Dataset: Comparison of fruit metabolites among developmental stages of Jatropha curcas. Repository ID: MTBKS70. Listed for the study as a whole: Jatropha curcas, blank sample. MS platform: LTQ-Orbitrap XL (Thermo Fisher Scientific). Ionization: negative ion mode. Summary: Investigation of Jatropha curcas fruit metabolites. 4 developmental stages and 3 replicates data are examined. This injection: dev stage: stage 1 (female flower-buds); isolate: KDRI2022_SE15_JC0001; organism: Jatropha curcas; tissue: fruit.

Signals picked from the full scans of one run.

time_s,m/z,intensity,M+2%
297,588.403,1.6e5,-
297,132.981,1.6e5,-
297,1074.319,1.4e5,-
299,616.896,8.7e5,23
299,672.889,5.8e5,-
299,843.859,4.3e5,-
299,674.887,3.7e5,-
299,276.953,3.5e5,-
299,959.339,2.3e5,-
299,772.872,2.2e5,-
299,1188.799,1.5e5,-
299,845.525,1.5e5,-
299,715.881,1.5e5,-
299,587.404,1.4e5,-
301,558.909,6.8e5,-
301,501.419,4.4e5,-
301,731.378,4.1e5,-
301,958.839,4.0e5,61
301,558.409,3.3e5,-
301,786.869,3.1e5,-
301,601.901,2.6e5,-
301,544.911,2.4e5,-
301,671.889,2.3e5,-
301,702.882,2.1e5,-
301,658.891,2.1e5,-
301,701.885,2.1e5,-
301,700.884,1.9e5,-
301,957.840,1.8e5,-
301,476.918,1.6e5,-
301,921.179,1.6e5,-
301,786.370,1.6e5,-
301,644.894,1.6e5,-
301,847.854,1.5e5,-
301,543.911,1.5e5,-
302,614.899,1.1e6,-
302,503.917,1.0e6,-
302,615.900,9.8e5,-
302,730.878,9.4e5,33
302,588.901,8.3e5,-
302,729.880,8.0e5,-
